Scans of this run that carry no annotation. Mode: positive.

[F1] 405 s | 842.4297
Masse 179.073 Int. 6
Masse 217.093 Int. 28
Masse 280.275 Int. 16
Masse 359.115 Int. 18
Masse 395.174 Int. 28
Masse 483.174 Int. 94
Masse 545.340 Int. 33
Masse 585.241 Int. 98
Masse 585.252 Int. 23
Masse 585.282 Int. 92
Masse 687.292 Int. 81
Masse 687.318 Int. 38
Masse 687.340 Int. 100
Masse 705.307 Int. 13
Masse 842.420 Int. 55

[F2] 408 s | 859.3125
Masse 137.132 Int. 4
Masse 161.128 Int. 2
Masse 279.236 Int. 23
Masse 309.077 Int. 100
Masse 399.125 Int. 7
Masse 427.115 Int. 28
Masse 563.173 Int. 63
Masse 859.321 Int. 10

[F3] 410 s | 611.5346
Masse 95.085 Int. 14
Masse 109.099 Int. 10
Masse 210.185 Int. 9
Masse 245.224 Int. 27
Masse 263.236 Int. 27
Masse 279.231 Int. 12
Masse 280.260 Int. 100
Masse 281.263 Int. 49
Masse 296.256 Int. 16
Masse 298.264 Int. 9
Masse 300.120 Int. 16
Masse 314.279 Int. 11
Masse 316.223 Int. 86
Masse 316.294 Int. 14
Masse 318.236 Int. 72
Masse 318.263 Int. 10
Masse 356.063 Int. 10
Masse 413.309 Int. 8

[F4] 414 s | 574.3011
Masse 167.072 Int. 25
Masse 191.071 Int. 26
Masse 199.074 Int. 18
Masse 279.154 Int. 18
Masse 279.225 Int. 11
Masse 279.245 Int. 14
Masse 280.261 Int. 17
Masse 289.086 Int. 25
Masse 296.262 Int. 11
Masse 296.270 Int. 10
Masse 318.236 Int. 12
Masse 321.112 Int. 65
Masse 353.138 Int. 100
Masse 391.150 Int. 10
Masse 423.185 Int. 9
Masse 455.201 Int. 42
Masse 521.344 Int. 9
Masse 556.429 Int. 10

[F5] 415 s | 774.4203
Masse 117.091 Int. 11
Masse 133.064 Int. 5
Masse 147.079 Int. 13
Masse 163.079 Int. 16
Masse 173.098 Int. 19
Masse 223.147 Int. 6
Masse 279.232 Int. 11
Masse 297.267 Int. 18
Masse 318.248 Int. 6
Masse 320.257 Int. 11
Masse 355.154 Int. 16
Masse 407.215 Int. 17
Masse 479.276 Int. 23
Masse 479.307 Int. 35
Masse 479.333 Int. 14
Masse 685.427 Int. 22
Masse 739.369 Int. 11
Masse 774.414 Int. 100

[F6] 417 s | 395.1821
Masse 91.056 Int. 12
Masse 100.111 Int. 100
Masse 100.122 Int. 13
Masse 105.068 Int. 7
Masse 133.063 Int. 22
Masse 141.066 Int. 23
Masse 296.241 Int. 11
Masse 336.196 Int. 59
Masse 347.156 Int. 24

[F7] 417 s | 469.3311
Masse 103.055 Int. 13
Masse 145.098 Int. 5
Masse 173.073 Int. 6
Masse 195.115 Int. 18
Masse 203.151 Int. 6
Masse 319.247 Int. 15
Masse 321.290 Int. 15
Masse 353.207 Int. 8
Masse 451.302 Int. 98
Masse 469.329 Int. 100

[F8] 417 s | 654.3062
Masse 91.054 Int. 8
Masse 105.072 Int. 7
Masse 107.051 Int. 13
Masse 121.068 Int. 4
Masse 133.067 Int. 12
Masse 145.063 Int. 8
Masse 147.079 Int. 3
Masse 159.081 Int. 6
Masse 163.073 Int. 13
Masse 187.070 Int. 9
Masse 189.095 Int. 5
Masse 207.095 Int. 7
Masse 237.092 Int. 4
Masse 279.225 Int. 6
Masse 307.134 Int. 9
Masse 325.137 Int. 9
Masse 339.157 Int. 5
Masse 654.305 Int. 100

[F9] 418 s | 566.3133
Masse 75.051 Int. 21
Masse 107.048 Int. 67
Masse 121.066 Int. 22
Masse 131.108 Int. 9
Masse 133.065 Int. 27
Masse 145.067 Int. 29
Masse 147.083 Int. 60
Masse 159.078 Int. 5
Masse 159.087 Int. 15
Masse 163.074 Int. 58
Masse 177.092 Int. 21
Masse 189.092 Int. 30
Masse 237.143 Int. 100
Masse 263.230 Int. 19
Masse 265.128 Int. 13
Masse 531.280 Int. 18

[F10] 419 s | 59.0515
Masse 41.044 Int. 5
Masse 42.014 Int. 11
Masse 43.020 Int. 100
Masse 44.029 Int. 4
Masse 53.009 Int. 6
Masse 59.051 Int. 8

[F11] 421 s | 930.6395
Masse 127.114 Int. 3
Masse 195.170 Int. 3
Masse 261.217 Int. 4
Masse 278.243 Int. 5
Masse 279.158 Int. 8
Masse 279.237 Int. 23
Masse 296.260 Int. 100
Masse 297.273 Int. 4
Masse 318.229 Int. 3
Masse 395.206 Int. 7
Masse 407.335 Int. 3
Masse 409.310 Int. 5
Masse 435.329 Int. 21
Masse 453.331 Int. 4
Masse 453.349 Int. 10
Masse 635.394 Int. 52

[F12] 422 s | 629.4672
Masse 107.051 Int. 4
Masse 163.075 Int. 4
Masse 280.254 Int. 3
Masse 281.268 Int. 5
Masse 297.260 Int. 5
Masse 318.239 Int. 51
Masse 319.242 Int. 39
Masse 330.164 Int. 2
Masse 331.180 Int. 3
Masse 333.203 Int. 3
Masse 334.215 Int. 100
Masse 334.266 Int. 4
Masse 335.211 Int. 3
Masse 351.078 Int. 3
Masse 594.394 Int. 9
Masse 611.317 Int. 3
Masse 611.450 Int. 3
Masse 629.458 Int. 18

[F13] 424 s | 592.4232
Masse 67.058 Int. 5
Masse 127.109 Int. 7
Masse 149.025 Int. 25
Masse 149.093 Int. 5
Masse 163.112 Int. 5
Masse 198.186 Int. 5
Masse 243.220 Int. 17
Masse 261.219 Int. 21
Masse 262.221 Int. 6
Masse 278.243 Int. 12
Masse 279.232 Int. 75
Masse 280.224 Int. 6
Masse 280.238 Int. 23
Masse 280.268 Int. 6
Masse 296.258 Int. 100
Masse 297.263 Int. 41
Masse 314.271 Int. 20
Masse 441.175 Int. 6

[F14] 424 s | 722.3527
Masse 103.061 Int. 3
Masse 109.068 Int. 12
Masse 131.048 Int. 54
Masse 161.063 Int. 7
Masse 163.072 Int. 9
Masse 175.083 Int. 4
Masse 179.071 Int. 19
Masse 215.073 Int. 27
Masse 279.244 Int. 14
Masse 291.101 Int. 24
Masse 307.098 Int. 100
Masse 318.237 Int. 45
Masse 339.118 Int. 74
Masse 339.143 Int. 31
Masse 427.188 Int. 6
Masse 441.195 Int. 35

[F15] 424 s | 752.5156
Masse 87.047 Int. 2
Masse 89.059 Int. 2
Masse 131.066 Int. 1
Masse 133.085 Int. 5
Masse 163.111 Int. 1
Masse 177.105 Int. 1
Masse 177.116 Int. 3
Masse 179.126 Int. 2
Masse 191.109 Int. 1
Masse 219.127 Int. 1
Masse 233.178 Int. 1
Masse 233.195 Int. 4
Masse 277.219 Int. 6
Masse 455.242 Int. 1
Masse 735.475 Int. 23
Masse 735.530 Int. 9
Masse 750.102 Int. 1
Masse 752.509 Int. 100

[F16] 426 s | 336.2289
Masse 93.069 Int. 9
Masse 105.069 Int. 3
Masse 147.115 Int. 8
Masse 220.132 Int. 100
Masse 318.201 Int. 23

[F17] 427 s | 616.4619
Masse 89.062 Int. 3
Masse 318.203 Int. 3
Masse 318.241 Int. 85
Masse 318.298 Int. 3
Masse 319.243 Int. 100
Masse 319.307 Int. 4
Masse 320.254 Int. 16
Masse 321.257 Int. 11
Masse 599.451 Int. 2
Masse 616.466 Int. 8

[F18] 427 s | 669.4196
Masse 163.112 Int. 1
Masse 245.223 Int. 3
Masse 279.229 Int. 9
Masse 280.268 Int. 7
Masse 296.260 Int. 6
Masse 297.250 Int. 2
Masse 297.268 Int. 3
Masse 318.213 Int. 10
Masse 353.260 Int. 3
Masse 354.187 Int. 6
Masse 354.270 Int. 3
Masse 372.188 Int. 11
Masse 372.203 Int. 7
Masse 633.494 Int. 3
Masse 669.412 Int. 100

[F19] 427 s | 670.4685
Masse 123.116 Int. 7
Masse 133.065 Int. 5
Masse 140.109 Int. 3
Masse 147.082 Int. 8
Masse 181.084 Int. 7
Masse 245.224 Int. 16
Masse 263.237 Int. 21
Masse 280.263 Int. 100
Masse 296.258 Int. 9
Masse 318.214 Int. 4
Masse 319.210 Int. 6
Masse 320.254 Int. 5
Masse 354.173 Int. 4
Masse 355.198 Int. 6
Masse 373.193 Int. 6
Masse 617.357 Int. 4
Masse 634.468 Int. 5
Masse 652.439 Int. 12

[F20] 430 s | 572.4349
Masse 71.086 Int. 8
Masse 85.097 Int. 3
Masse 85.104 Int. 9
Masse 87.046 Int. 3
Masse 89.062 Int. 71
Masse 133.085 Int. 27
Masse 177.113 Int. 21
Masse 185.191 Int. 9
Masse 229.220 Int. 21
Masse 273.239 Int. 36
Masse 309.190 Int. 22
Masse 318.244 Int. 11
Masse 415.263 Int. 58
Masse 555.400 Int. 63
Masse 555.422 Int. 100

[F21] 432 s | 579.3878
Masse 95.084 Int. 3
Masse 97.097 Int. 2
Masse 105.070 Int. 5
Masse 107.090 Int. 3
Masse 135.116 Int. 2
Masse 147.119 Int. 16
Masse 185.132 Int. 2
Masse 255.212 Int. 73
Masse 273.218 Int. 17
Masse 285.256 Int. 6
Masse 296.263 Int. 6
Masse 435.260 Int. 6
Masse 435.281 Int. 22
Masse 579.393 Int. 100

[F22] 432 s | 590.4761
Masse 46.068 Int. 9
Masse 67.061 Int. 10
Masse 129.052 Int. 6
Masse 149.022 Int. 15
Masse 149.133 Int. 10
Masse 261.213 Int. 8
Masse 277.221 Int. 11
Masse 278.237 Int. 21
Masse 278.259 Int. 8
Masse 279.225 Int. 11
Masse 279.241 Int. 49
Masse 293.212 Int. 6
Masse 295.231 Int. 28
Masse 296.260 Int. 100
Masse 318.240 Int. 15
Masse 319.230 Int. 6
Masse 320.255 Int. 21
Masse 573.309 Int. 28

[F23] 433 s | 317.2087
Masse 95.089 Int. 5
Masse 97.099 Int. 3
Masse 105.074 Int. 5
Masse 109.066 Int. 2
Masse 161.040 Int. 7
Masse 165.169 Int. 7
Masse 317.206 Int. 100

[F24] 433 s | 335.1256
Masse 89.061 Int. 4
Masse 119.090 Int. 10
Masse 163.003 Int. 15
Masse 195.130 Int. 17
Masse 317.183 Int. 66
Masse 335.122 Int. 100

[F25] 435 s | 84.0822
Masse 41.043 Int. 34
Masse 42.038 Int. 100
Masse 43.058 Int. 16
Masse 57.937 Int. 7
Masse 80.049 Int. 3

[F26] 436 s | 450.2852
Masse 95.047 Int. 7
Masse 105.066 Int. 7
Masse 107.049 Int. 21
Masse 117.092 Int. 7
Masse 119.084 Int. 2
Masse 121.064 Int. 9
Masse 133.066 Int. 33
Masse 135.079 Int. 7
Masse 145.066 Int. 5
Masse 147.079 Int. 33
Masse 165.092 Int. 11
Masse 173.078 Int. 6
Masse 181.087 Int. 36
Masse 223.138 Int. 4
Masse 315.187 Int. 5
Masse 320.268 Int. 5
Masse 391.214 Int. 8
Masse 450.292 Int. 100

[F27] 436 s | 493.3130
Masse 91.055 Int. 2
Masse 105.069 Int. 3
Masse 107.050 Int. 4
Masse 119.048 Int. 1
Masse 121.066 Int. 3
Masse 133.069 Int. 3
Masse 145.066 Int. 3
Masse 146.067 Int. 1
Masse 159.078 Int. 2
Masse 160.083 Int. 2
Masse 163.075 Int. 4
Masse 164.082 Int. 2
Masse 172.085 Int. 2
Masse 277.130 Int. 2
Masse 295.130 Int. 1
Masse 422.348 Int. 2
Masse 475.339 Int. 1
Masse 493.314 Int. 100

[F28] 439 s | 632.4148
Masse 81.071 Int. 4
Masse 91.053 Int. 6
Masse 317.184 Int. 35
Masse 318.241 Int. 100
Masse 320.246 Int. 8
Masse 320.265 Int. 28
Masse 321.260 Int. 11
Masse 334.218 Int. 20
Masse 335.126 Int. 62
Masse 335.182 Int. 6
Masse 335.213 Int. 25
Masse 335.227 Int. 6
Masse 336.132 Int. 12
Masse 336.228 Int. 26
Masse 337.230 Int. 33
Masse 337.242 Int. 6
Masse 597.383 Int. 8
Masse 632.408 Int. 64

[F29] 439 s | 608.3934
Masse 95.084 Int. 3
Masse 135.117 Int. 4
Masse 151.152 Int. 3
Masse 163.153 Int. 5
Masse 173.129 Int. 2
Masse 233.227 Int. 10
Masse 243.205 Int. 7
Masse 261.222 Int. 4
Masse 277.222 Int. 7
Masse 279.231 Int. 21
Masse 295.229 Int. 5
Masse 296.255 Int. 100
Masse 297.258 Int. 5
Masse 311.260 Int. 4
Masse 313.244 Int. 4
Masse 320.258 Int. 4
Masse 451.319 Int. 8
Masse 590.343 Int. 2

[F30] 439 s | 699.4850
Masse 196.131 Int. 6
Masse 214.143 Int. 40
Masse 296.257 Int. 35
Masse 314.195 Int. 11
Masse 318.240 Int. 3
Masse 405.254 Int. 6
Masse 427.282 Int. 10
Masse 552.392 Int. 4
Masse 640.417 Int. 43
Masse 699.483 Int. 100

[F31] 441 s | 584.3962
Masse 117.073 Int. 26
Masse 123.119 Int. 13
Masse 133.067 Int. 68
Masse 147.050 Int. 14
Masse 147.075 Int. 86
Masse 284.186 Int. 90
Masse 284.198 Int. 100
Masse 286.312 Int. 80
Masse 287.310 Int. 60
Masse 301.203 Int. 41
Masse 408.328 Int. 48

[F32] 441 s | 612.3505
Masse 81.071 Int. 6
Masse 107.050 Int. 5
Masse 121.065 Int. 8
Masse 133.073 Int. 8
Masse 181.086 Int. 15
Masse 263.235 Int. 11
Masse 267.003 Int. 15
Masse 280.235 Int. 8
Masse 280.258 Int. 29
Masse 280.272 Int. 15
Masse 298.273 Int. 36
Masse 317.215 Int. 12
Masse 318.241 Int. 100
Masse 355.074 Int. 7
Masse 356.068 Int. 52
Masse 357.068 Int. 35
Masse 559.430 Int. 11
Masse 612.358 Int. 80

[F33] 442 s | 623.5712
Masse 81.069 Int. 5
Masse 93.071 Int. 11
Masse 109.104 Int. 6
Masse 125.130 Int. 12
Masse 161.131 Int. 25
Masse 165.138 Int. 14
Masse 165.158 Int. 27
Masse 198.180 Int. 19
Masse 212.205 Int. 20
Masse 263.238 Int. 34
Masse 277.216 Int. 14
Masse 280.267 Int. 60
Masse 291.275 Int. 9
Masse 298.273 Int. 100
Masse 308.295 Int. 92
Masse 326.163 Int. 25
Masse 326.178 Int. 67
Masse 328.336 Int. 20

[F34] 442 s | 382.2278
Masse 91.054 Int. 5
Masse 210.120 Int. 6
Masse 252.137 Int. 24
Masse 298.135 Int. 13
Masse 318.213 Int. 12
Masse 332.201 Int. 7
Masse 334.201 Int. 5
Masse 336.217 Int. 100
Masse 382.223 Int. 11

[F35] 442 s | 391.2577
Masse 105.072 Int. 34
Masse 107.050 Int. 61
Masse 133.064 Int. 73
Masse 134.068 Int. 52
Masse 146.067 Int. 36
Masse 149.023 Int. 51
Masse 163.076 Int. 38
Masse 164.078 Int. 40
Masse 181.089 Int. 48
Masse 207.034 Int. 82
Masse 208.039 Int. 32
Masse 209.030 Int. 100
Masse 223.067 Int. 30
Masse 225.063 Int. 52
Masse 281.054 Int. 54
Masse 283.048 Int. 79
Masse 374.201 Int. 53
Masse 391.260 Int. 88

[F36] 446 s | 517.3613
Masse 60.084 Int. 9
Masse 173.080 Int. 46
Masse 238.098 Int. 100
Masse 238.108 Int. 27

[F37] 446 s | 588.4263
Masse 69.072 Int. 2
Masse 121.064 Int. 6
Masse 131.089 Int. 7
Masse 259.208 Int. 6
Masse 347.194 Int. 7
Masse 459.321 Int. 100
Masse 493.356 Int. 9
Masse 535.383 Int. 12

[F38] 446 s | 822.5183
Masse 253.109 Int. 3
Masse 256.161 Int. 3
Masse 256.167 Int. 5
Masse 292.135 Int. 7
Masse 383.271 Int. 5
Masse 437.229 Int. 6
Masse 496.357 Int. 16
Masse 514.352 Int. 13
Masse 550.330 Int. 11
Masse 805.481 Int. 100
Masse 822.521 Int. 9

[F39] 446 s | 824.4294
Masse 85.064 Int. 7
Masse 161.061 Int. 12
Masse 163.077 Int. 12
Masse 179.068 Int. 21
Masse 199.076 Int. 20
Masse 291.117 Int. 10
Masse 321.107 Int. 43
Masse 322.118 Int. 20
Masse 424.183 Int. 12
Masse 451.147 Int. 67
Masse 483.175 Int. 65
Masse 483.208 Int. 8
Masse 527.303 Int. 17
Masse 553.220 Int. 31
Masse 585.254 Int. 63
Masse 687.323 Int. 100
Masse 687.361 Int. 15
Masse 824.433 Int. 16

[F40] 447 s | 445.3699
Masse 95.082 Int. 100
Masse 111.117 Int. 54
Masse 191.111 Int. 71

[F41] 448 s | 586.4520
Masse 57.075 Int. 6
Masse 89.061 Int. 31
Masse 111.079 Int. 2
Masse 132.107 Int. 4
Masse 133.087 Int. 15
Masse 157.088 Int. 7
Masse 163.082 Int. 10
Masse 175.103 Int. 5
Masse 201.161 Int. 3
Masse 221.142 Int. 3
Masse 371.237 Int. 30
Masse 415.253 Int. 28
Masse 439.317 Int. 8
Masse 569.439 Int. 100
Masse 586.446 Int. 92

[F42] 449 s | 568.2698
Masse 80.050 Int. 100
Masse 105.069 Int. 39
Masse 195.030 Int. 4
Masse 247.092 Int. 16
Masse 249.109 Int. 18
Masse 532.475 Int. 12

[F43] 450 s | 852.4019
Masse 83.051 Int. 20
Masse 109.030 Int. 12
Masse 209.080 Int. 6
Masse 247.203 Int. 2
Masse 291.123 Int. 27
Masse 309.136 Int. 10
Masse 409.185 Int. 100
Masse 557.245 Int. 5

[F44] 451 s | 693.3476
Masse 117.033 Int. 3
Masse 145.029 Int. 22
Masse 177.055 Int. 100
Masse 303.224 Int. 3
Masse 320.228 Int. 4
Masse 320.261 Int. 4
Masse 321.256 Int. 2
Masse 395.164 Int. 9
Masse 395.189 Int. 8
Masse 396.185 Int. 17
Masse 499.297 Int. 3
Masse 658.342 Int. 6
Masse 658.480 Int. 6

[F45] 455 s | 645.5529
Masse 289.214 Int. 3
Masse 320.239 Int. 15
Masse 320.257 Int. 65
Masse 346.261 Int. 7
Masse 346.277 Int. 3
Masse 347.281 Int. 26
Masse 348.286 Int. 100
Masse 349.290 Int. 7
Masse 374.243 Int. 4
Masse 592.390 Int. 6
Masse 610.406 Int. 4
Masse 627.381 Int. 5

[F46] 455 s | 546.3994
Masse 45.036 Int. 5
Masse 89.062 Int. 19
Masse 119.086 Int. 18
Masse 133.082 Int. 17
Masse 165.087 Int. 13
Masse 165.097 Int. 4
Masse 175.108 Int. 18
Masse 184.070 Int. 34
Masse 247.195 Int. 5
Masse 291.234 Int. 57
Masse 321.253 Int. 6
Masse 384.210 Int. 7
Masse 403.208 Int. 20
Masse 403.235 Int. 13
Masse 403.260 Int. 34
Masse 493.357 Int. 15
Masse 529.346 Int. 23
Masse 529.381 Int. 100

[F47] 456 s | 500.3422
Masse 69.075 Int. 5
Masse 119.080 Int. 6
Masse 145.107 Int. 4
Masse 149.128 Int. 14
Masse 177.159 Int. 19
Masse 189.165 Int. 6
Masse 320.251 Int. 5
Masse 321.225 Int. 57
Masse 409.310 Int. 24
Masse 419.291 Int. 60
Masse 419.305 Int. 12
Masse 421.320 Int. 6
Masse 437.305 Int. 30
Masse 437.314 Int. 24
Masse 437.338 Int. 30
Masse 465.309 Int. 100
Masse 483.351 Int. 26
Masse 500.336 Int. 68

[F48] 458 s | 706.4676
Masse 73.030 Int. 9
Masse 97.103 Int. 3
Masse 259.166 Int. 29
Masse 280.266 Int. 12
Masse 297.201 Int. 12
Masse 320.262 Int. 79
Masse 339.238 Int. 46
Masse 348.295 Int. 43
Masse 349.308 Int. 20
Masse 381.288 Int. 100
Masse 409.187 Int. 7
Masse 409.209 Int. 57
Masse 409.299 Int. 14
Masse 689.321 Int. 28
Masse 704.240 Int. 19

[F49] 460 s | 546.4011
Masse 45.038 Int. 5
Masse 71.087 Int. 8
Masse 85.101 Int. 6
Masse 89.061 Int. 29
Masse 121.063 Int. 12
Masse 133.086 Int. 15
Masse 163.117 Int. 10
Masse 165.088 Int. 10
Masse 177.116 Int. 18
Masse 209.116 Int. 6
Masse 247.207 Int. 19
Masse 277.219 Int. 5
Masse 291.232 Int. 29
Masse 335.265 Int. 11
Masse 403.227 Int. 20
Masse 403.256 Int. 7
Masse 529.374 Int. 84
Masse 546.394 Int. 100

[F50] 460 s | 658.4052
Masse 69.074 Int. 12
Masse 89.063 Int. 22
Masse 95.086 Int. 9
Masse 97.026 Int. 23
Masse 133.084 Int. 16
Masse 145.050 Int. 25
Masse 155.108 Int. 17
Masse 335.125 Int. 51
Masse 343.187 Int. 26
Masse 346.271 Int. 77
Masse 362.243 Int. 18
Masse 369.250 Int. 18
Masse 369.267 Int. 53
Masse 369.281 Int. 40
Masse 387.282 Int. 100
Masse 443.316 Int. 39
Masse 461.303 Int. 40
Masse 479.351 Int. 30

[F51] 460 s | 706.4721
Masse 73.026 Int. 3
Masse 85.106 Int. 3
Masse 89.062 Int. 4
Masse 133.081 Int. 3
Masse 165.093 Int. 3
Masse 247.208 Int. 4
Masse 259.168 Int. 40
Masse 320.252 Int. 6
Masse 324.286 Int. 3
Masse 339.255 Int. 5
Masse 346.269 Int. 9
Masse 373.189 Int. 4
Masse 381.293 Int. 20
Masse 382.290 Int. 5
Masse 391.167 Int. 6
Masse 409.201 Int. 6
Masse 661.452 Int. 6
Masse 706.474 Int. 100

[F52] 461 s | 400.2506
Masse 45.036 Int. 4
Masse 73.027 Int. 14
Masse 74.095 Int. 5
Masse 119.088 Int. 5
Masse 148.039 Int. 15
Masse 148.051 Int. 3
Masse 149.029 Int. 3
Masse 152.072 Int. 3
Masse 180.070 Int. 7
Masse 208.064 Int. 30
Masse 312.229 Int. 37
Masse 312.241 Int. 10
Masse 319.189 Int. 20
Masse 338.302 Int. 10
Masse 340.240 Int. 21
Masse 382.283 Int. 16
Masse 400.246 Int. 100

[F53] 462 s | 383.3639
Masse 60.081 Int. 17
Masse 60.084 Int. 19
Masse 81.072 Int. 17
Masse 93.072 Int. 14
Masse 94.060 Int. 25
Masse 95.085 Int. 16
Masse 109.064 Int. 15
Masse 109.100 Int. 31
Masse 119.088 Int. 14
Masse 121.101 Int. 16
Masse 123.125 Int. 16
Masse 137.125 Int. 13
Masse 193.189 Int. 21
Masse 257.149 Int. 65
Masse 307.250 Int. 13
Masse 307.267 Int. 78
Masse 319.198 Int. 83
Masse 324.283 Int. 100

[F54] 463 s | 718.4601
Masse 131.088 Int. 4
Masse 346.274 Int. 56
Masse 384.312 Int. 3
Masse 384.328 Int. 20
Masse 384.343 Int. 3
Masse 395.183 Int. 47
Masse 395.208 Int. 7
Masse 401.342 Int. 3
Masse 401.359 Int. 5
Masse 665.608 Int. 100
Masse 683.592 Int. 7
Masse 701.586 Int. 10
Masse 701.620 Int. 13

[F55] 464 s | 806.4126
Masse 89.061 Int. 5
Masse 137.060 Int. 10
Masse 161.060 Int. 6
Masse 199.077 Int. 12
Masse 233.205 Int. 6
Masse 321.113 Int. 21
Masse 322.118 Int. 25
Masse 388.119 Int. 7
Masse 423.170 Int. 10
Masse 451.155 Int. 100
Masse 451.176 Int. 27
Masse 483.168 Int. 58
Masse 483.191 Int. 73
Masse 585.247 Int. 33
Masse 585.273 Int. 9
Masse 687.318 Int. 25
Masse 687.333 Int. 16
Masse 753.527 Int. 7

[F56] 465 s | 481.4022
Masse 97.102 Int. 32
Masse 133.100 Int. 9
Masse 138.125 Int. 29
Masse 166.118 Int. 32
Masse 166.126 Int. 32
Masse 184.131 Int. 100
Masse 202.135 Int. 23
Masse 202.142 Int. 35
Masse 245.224 Int. 52
Masse 263.239 Int. 80
Masse 280.261 Int. 41
Masse 280.274 Int. 41

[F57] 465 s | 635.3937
Masse 89.062 Int. 30
Masse 133.099 Int. 22
Masse 135.114 Int. 7
Masse 163.037 Int. 57
Masse 165.094 Int. 16
Masse 177.163 Int. 17
Masse 181.050 Int. 60
Masse 189.162 Int. 18
Masse 203.185 Int. 27
Masse 261.194 Int. 10
Masse 315.236 Int. 34
Masse 366.238 Int. 49
Masse 411.319 Int. 52
Masse 437.338 Int. 100

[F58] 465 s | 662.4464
Masse 71.089 Int. 1
Masse 73.032 Int. 3
Masse 89.062 Int. 3
Masse 209.120 Int. 5
Masse 247.204 Int. 8
Masse 291.240 Int. 3
Masse 366.230 Int. 13
Masse 627.454 Int. 9
Masse 662.446 Int. 100

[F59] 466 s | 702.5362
Masse 85.103 Int. 4
Masse 89.062 Int. 4
Masse 119.089 Int. 5
Masse 133.086 Int. 5
Masse 315.285 Int. 9
Masse 384.332 Int. 42
Masse 385.331 Int. 35
Masse 390.215 Int. 8
Masse 401.348 Int. 4
Masse 402.354 Int. 21
Masse 666.601 Int. 100
Masse 667.579 Int. 8
Masse 667.629 Int. 5
Masse 684.616 Int. 14
Masse 684.627 Int. 8
Masse 685.494 Int. 5
Masse 685.619 Int. 11
Masse 702.538 Int. 10

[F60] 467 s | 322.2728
Masse 41.042 Int. 6
Masse 45.036 Int. 50
Masse 57.076 Int. 43
Masse 67.057 Int. 24
Masse 71.089 Int. 31
Masse 77.041 Int. 28
Masse 81.073 Int. 22
Masse 85.105 Int. 18
Masse 89.061 Int. 100
Masse 91.059 Int. 5
Masse 95.085 Int. 5
Masse 99.045 Int. 17
Masse 123.009 Int. 22
Masse 133.083 Int. 57
Masse 151.095 Int. 45
Masse 155.182 Int. 12
Masse 287.175 Int. 84
Masse 305.270 Int. 9

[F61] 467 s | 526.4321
Masse 45.038 Int. 11
Masse 57.078 Int. 7
Masse 71.094 Int. 21
Masse 80.052 Int. 6
Masse 85.106 Int. 6
Masse 89.061 Int. 26
Masse 99.115 Int. 13
Masse 123.112 Int. 4
Masse 133.087 Int. 51
Masse 177.118 Int. 33
Masse 199.060 Int. 9
Masse 239.139 Int. 15
Masse 283.163 Int. 22
Masse 327.197 Int. 18
Masse 347.257 Int. 18
Masse 509.397 Int. 100
Masse 509.422 Int. 86

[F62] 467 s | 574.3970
Masse 89.059 Int. 5
Masse 91.050 Int. 6
Masse 100.113 Int. 3
Masse 119.088 Int. 22
Masse 133.085 Int. 29
Masse 147.077 Int. 24
Masse 279.174 Int. 6
Masse 291.241 Int. 23
Masse 335.259 Int. 12
Masse 502.387 Int. 15
Masse 529.373 Int. 100

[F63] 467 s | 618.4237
Masse 81.073 Int. 3
Masse 83.085 Int. 3
Masse 85.097 Int. 2
Masse 133.086 Int. 2
Masse 163.112 Int. 4
Masse 201.112 Int. 5
Masse 209.116 Int. 11
Masse 323.260 Int. 13
Masse 401.232 Int. 8
Masse 573.390 Int. 20
Masse 618.421 Int. 100

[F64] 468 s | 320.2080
Masse 75.027 Int. 4
Masse 104.978 Int. 3
Masse 118.994 Int. 4
Masse 119.000 Int. 10
Masse 121.013 Int. 100
Masse 203.090 Int. 41
Masse 285.168 Int. 82

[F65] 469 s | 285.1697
Masse 65.044 Int. 5
Masse 69.072 Int. 7
Masse 75.027 Int. 11
Masse 95.084 Int. 9
Masse 104.983 Int. 11
Masse 104.994 Int. 5
Masse 109.104 Int. 8
Masse 118.996 Int. 41
Masse 121.014 Int. 100
Masse 137.010 Int. 13
Masse 203.092 Int. 33

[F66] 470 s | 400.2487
Masse 73.030 Int. 4
Masse 99.039 Int. 5
Masse 107.089 Int. 5
Masse 120.048 Int. 10
Masse 137.128 Int. 4
Masse 148.044 Int. 11
Masse 152.070 Int. 17
Masse 180.065 Int. 7
Masse 184.082 Int. 7
Masse 208.059 Int. 14
Masse 216.105 Int. 6
Masse 276.126 Int. 6
Masse 297.216 Int. 4
Masse 310.175 Int. 4
Masse 312.236 Int. 37
Masse 340.221 Int. 16
Masse 340.243 Int. 5
Masse 400.248 Int. 100

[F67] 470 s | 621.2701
Masse 109.109 Int. 1
Masse 147.119 Int. 2
Masse 275.203 Int. 2
Masse 307.267 Int. 2
Masse 324.283 Int. 1
Masse 324.298 Int. 2
Masse 445.198 Int. 3
Masse 446.213 Int. 2
Masse 447.216 Int. 2
Masse 473.213 Int. 1
Masse 475.224 Int. 9
Masse 533.264 Int. 16
Masse 561.249 Int. 24
Masse 593.258 Int. 5
Masse 593.292 Int. 6
Masse 603.359 Int. 2
Masse 603.520 Int. 2
Masse 621.269 Int. 100

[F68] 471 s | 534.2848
Masse 60.083 Int. 5
Masse 80.052 Int. 4
Masse 81.032 Int. 3
Masse 93.071 Int. 4
Masse 105.072 Int. 10
Masse 119.049 Int. 14
Masse 119.086 Int. 100
Masse 129.055 Int. 5
Masse 133.066 Int. 16
Masse 173.081 Int. 38
Masse 249.104 Int. 14
Masse 263.127 Int. 10
Masse 263.134 Int. 17
Masse 487.354 Int. 14
Masse 499.371 Int. 10
Masse 517.241 Int. 39

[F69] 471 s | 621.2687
Masse 123.087 Int. 1
Masse 149.137 Int. 1
Masse 299.245 Int. 2
Masse 307.266 Int. 11
Masse 315.237 Int. 5
Masse 319.215 Int. 2
Masse 324.289 Int. 6
Masse 346.268 Int. 1
Masse 419.224 Int. 3
Masse 533.235 Int. 7
Masse 533.281 Int. 5
Masse 561.224 Int. 4
Masse 561.252 Int. 22
Masse 593.302 Int. 5
Masse 621.273 Int. 100

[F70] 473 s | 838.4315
Masse 191.068 Int. 33
Masse 209.081 Int. 70
Masse 245.149 Int. 25
Masse 293.146 Int. 100
Masse 321.116 Int. 7
Masse 525.265 Int. 18

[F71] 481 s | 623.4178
Masse 67.057 Int. 14
Masse 81.070 Int. 33
Masse 95.084 Int. 26
Masse 135.118 Int. 14
Masse 145.102 Int. 5
Masse 151.108 Int. 10
Masse 177.054 Int. 55
Masse 261.225 Int. 13
Masse 277.214 Int. 10
Masse 280.268 Int. 14
Masse 292.227 Int. 39
Masse 300.236 Int. 29
Masse 346.265 Int. 23
Masse 346.277 Int. 50
Masse 346.290 Int. 15
Masse 401.337 Int. 33
Masse 587.385 Int. 100

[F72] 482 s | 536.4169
Masse 107.090 Int. 3
Masse 123.117 Int. 2
Masse 147.070 Int. 3
Masse 177.165 Int. 3
Masse 281.057 Int. 8
Masse 289.290 Int. 5
Masse 307.304 Int. 4
Masse 326.970 Int. 2
Masse 335.291 Int. 10
Masse 341.027 Int. 2
Masse 353.299 Int. 16
Masse 409.327 Int. 31
Masse 427.344 Int. 16
Masse 483.375 Int. 16
Masse 501.378 Int. 100

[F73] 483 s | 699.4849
Masse 79.054 Int. 3
Masse 147.119 Int. 4
Masse 210.148 Int. 30
Masse 228.158 Int. 22
Masse 326.301 Int. 3
Masse 355.270 Int. 22
Masse 355.291 Int. 33
Masse 367.243 Int. 3
Masse 555.353 Int. 11
Masse 663.473 Int. 12
Masse 663.562 Int. 16
Masse 664.458 Int. 16
Masse 682.462 Int. 100
Masse 682.493 Int. 12

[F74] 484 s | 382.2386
Masse 87.048 Int. 14
Masse 89.057 Int. 26
Masse 94.068 Int. 54
Masse 95.069 Int. 15
Masse 176.073 Int. 50
Masse 200.071 Int. 11
Masse 206.079 Int. 27
Masse 226.082 Int. 11
Masse 230.084 Int. 74
Masse 244.086 Int. 41
Masse 255.146 Int. 18
Masse 255.155 Int. 27
Masse 256.156 Int. 90
Masse 298.211 Int. 45
Masse 340.248 Int. 100
Masse 350.205 Int. 21
Masse 365.293 Int. 43
Masse 367.225 Int. 29

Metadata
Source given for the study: unidentified soil organisms
Instrument: TripleTOF 5600
Method: positive mode, TripleTOF 5600
Material: soil
Data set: Nitrogen deposition soil samples
